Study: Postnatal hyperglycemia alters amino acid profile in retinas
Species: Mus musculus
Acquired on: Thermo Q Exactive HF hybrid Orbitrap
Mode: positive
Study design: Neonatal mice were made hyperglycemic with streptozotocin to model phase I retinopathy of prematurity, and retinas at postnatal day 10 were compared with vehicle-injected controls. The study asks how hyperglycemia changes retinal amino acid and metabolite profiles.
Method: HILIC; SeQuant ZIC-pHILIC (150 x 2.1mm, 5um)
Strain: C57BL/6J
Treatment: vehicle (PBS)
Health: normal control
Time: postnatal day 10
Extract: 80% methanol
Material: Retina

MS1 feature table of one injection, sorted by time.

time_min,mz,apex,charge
10.43,130.9666,3.8e4,-
10.43,168.9459,3.8e4,-
10.43,237.1132,2.5e4,-
10.46,182.0810,2.4e5,-
10.46,139.0178,2.3e5,-
10.46,160.1331,2.2e5,-
10.46,204.1228,1.5e5,-
10.46,233.0628,8.6e4,-
10.46,106.9720,2.3e4,-
10.46,205.0966,2.3e4,-
10.46,164.9812,2.2e4,-
10.49,148.0967,1.3e5,-
10.51,247.1397,1.7e5,1
10.51,241.0290,3.7e4,-
10.51,346.1242,3.5e4,-
10.51,368.1061,2.2e4,-
10.54,219.0472,1.1e5,-
10.54,213.0843,8.4e4,-
10.54,232.0425,5.8e4,-
10.54,414.0158,5.4e4,-
10.54,223.0809,4.9e4,-
10.54,162.9843,4.1e4,-
10.54,315.1580,3.1e4,-
10.56,286.1393,6.4e4,-
10.56,122.0814,5.7e4,-
10.56,279.0471,4.5e4,-
10.56,147.0762,4.2e4,-
10.56,386.0256,3.5e4,-
10.56,470.0112,3.3e4,-
10.56,189.0368,2.9e4,-
10.56,344.0884,2.6e4,-
10.56,274.1869,2.6e4,-
10.56,211.1439,2.3e4,-
10.56,266.1229,2.2e4,-
10.59,212.1753,1.9e5,-
10.59,309.1287,1.8e5,1
10.59,205.1180,1.3e5,-
10.59,448.0293,1.3e5,1
10.59,192.0500,1.3e5,-
10.59,260.1713,1.1e5,1
10.59,322.1063,1.1e5,-
10.59,206.0479,9.2e4,-
10.59,230.0954,7.7e4,-
10.59,637.1355,6.0e4,-
10.59,401.2137,6.0e4,-
10.59,306.0614,5.9e4,-
10.59,128.0707,5.2e4,-
10.59,208.0635,4.5e4,-
10.59,212.0401,4.5e4,-
10.59,143.0815,4.4e4,-
10.59,339.3447,3.1e4,-
10.59,104.0907,3.0e4,-
10.59,97.0288,2.8e4,-
10.59,187.1074,2.8e4,-
10.59,228.0975,2.8e4,-
10.59,242.0743,2.6e4,-
10.59,234.0969,2.3e4,-
10.59,286.1492,2.1e4,-
10.61,133.0737,2.3e5,-
10.61,113.1076,2.3e5,-
10.61,284.0794,2.0e5,-
10.61,347.9536,1.8e5,-
10.61,348.1904,1.1e5,-
10.61,308.0905,6.5e4,-
10.61,257.1526,5.9e4,-
10.61,212.0383,5.6e4,-
10.61,718.1182,5.2e4,-
10.61,210.0969,4.0e4,-
10.61,173.0920,3.1e4,-
10.61,427.0438,2.9e4,-
10.61,191.0544,2.3e4,-
10.61,318.1290,2.2e4,-
10.61,230.0269,2.1e4,-
10.64,233.1128,1.3e5,-
10.64,146.0811,5.5e4,-
10.64,112.0873,4.2e4,-
10.64,180.0863,3.5e4,-
10.64,335.0945,3.3e4,-
10.64,329.0047,3.1e4,-
10.64,240.1075,2.1e4,-
10.64,572.0975,2.1e4,-
10.64,215.0941,2.1e4,-
10.66,328.1136,1.5e5,-
10.66,161.0919,1.5e5,-
10.66,517.1207,1.1e5,-
10.66,244.0788,1.1e5,-
10.66,183.0432,5.5e4,-
10.66,210.0550,4.6e4,-
10.66,697.1388,3.4e4,-
10.66,164.0293,2.9e4,-
10.66,83.0747,2.6e4,-
10.69,124.9999,5.5e4,-
10.69,384.5647,3.5e4,-
10.69,348.3045,2.1e4,-
10.71,198.0968,1.9e5,-
10.71,219.1335,1.3e5,-
10.71,895.7103,8.8e4,-
10.71,122.0271,6.4e4,-
10.71,204.0865,5.5e4,-
10.73,252.1437,2.6e5,-
10.73,123.0555,6.2e4,-
10.75,107.0657,2.5e5,-
10.75,717.1157,2.3e5,-
10.75,118.0793,2.0e5,-
10.75,157.0736,7.5e4,-
10.75,343.1531,6.8e4,-
10.79,114.0552,1.6e5,-
10.79,78.0678,1.5e5,-
10.79,222.8146,1.3e5,-
10.79,164.0845,1.2e5,-
10.81,125.0000,2.2e5,-
10.81,307.0823,7.0e4,-
10.83,516.2162,2.4e5,-
10.83,132.1180,1.5e5,-
10.86,262.1025,2.1e5,-
10.86,279.2551,1.9e5,-
10.88,904.7823,1.9e5,-
10.90,333.0630,2.5e5,-
10.90,226.1964,1.8e5,-
10.90,100.5310,1.7e5,-
10.90,411.1611,1.6e5,-
10.92,628.3329,1.7e5,-
10.95,287.1455,2.3e5,-
10.95,628.3233,2.3e5,-
10.95,279.2527,1.9e5,-
10.95,904.7955,1.7e5,-
10.95,78.2678,1.3e5,-
10.97,170.1649,2.2e5,-
10.97,226.1944,1.8e5,-
10.97,461.6228,1.7e5,-
10.97,88.3572,1.3e5,-
11.00,353.4303,1.9e5,-
11.00,115.4055,1.3e5,-
11.00,230.1397,1.1e5,-
11.02,90.0403,2.1e5,-
11.02,100.5316,1.1e5,-
11.04,186.9389,2.0e5,-
11.04,123.0553,1.4e5,-
11.09,115.0505,2.2e5,-
11.09,133.0459,2.1e5,-
11.11,353.4344,1.4e5,-
11.11,78.2684,1.1e5,-
11.14,330.0724,2.0e5,-
11.16,156.0410,2.4e5,-
11.18,523.0475,2.0e5,-
11.18,773.0756,1.8e5,-
11.18,222.8176,1.7e5,-
11.18,190.1182,1.4e5,-
11.20,177.0390,2.4e5,-
11.20,157.0736,1.8e5,-
11.20,552.0833,1.1e5,-
11.20,174.0870,1.1e5,-
11.20,198.0967,9.4e4,-
11.20,775.0727,5.9e4,-
11.22,213.0979,2.3e5,-
11.22,190.1070,6.4e4,-
11.22,112.0871,5.6e4,-
11.25,95.0609,1.2e5,-
11.25,104.1073,7.9e4,-
11.25,165.1260,7.5e4,-
11.25,74.0607,6.8e4,-
11.25,112.0509,6.6e4,-
11.25,128.0440,6.5e4,-
11.25,110.0481,5.2e4,-
11.27,367.1491,1.1e5,-
11.27,251.1070,1.0e5,-
11.27,308.1869,1.0e5,-
11.27,769.1221,9.3e4,-
11.27,170.0921,8.2e4,-
11.27,187.0379,7.6e4,-
11.27,634.5935,5.1e4,-
11.29,252.0353,2.1e5,-
11.29,398.0326,2.0e5,-
11.29,310.0948,1.3e5,-
11.29,273.0179,9.9e4,-
11.29,434.1088,7.9e4,-
11.29,187.1259,7.3e4,-
11.29,150.0837,6.6e4,-
11.29,648.0615,5.8e4,-
11.29,212.0387,4.3e4,-
11.29,519.1777,4.2e4,-
11.33,683.1349,1.4e5,-
11.33,876.1096,1.2e5,-
11.33,219.0971,1.2e5,-
11.33,130.1031,8.9e4,-
11.33,149.9992,8.2e4,-
11.33,194.0842,7.3e4,-
11.33,198.0886,7.2e4,-
11.33,311.0895,6.1e4,-
11.35,485.0706,1.6e5,-
11.35,643.1066,1.3e5,-
11.35,156.1119,1.2e5,-
11.35,295.0260,8.4e4,-
11.35,233.0586,8.4e4,-
11.35,768.1212,8.2e4,-
11.35,360.0557,8.1e4,-
11.35,610.0855,6.9e4,-
11.35,126.4114,6.4e4,-
11.35,246.0214,5.2e4,-
11.35,125.6342,4.5e4,-
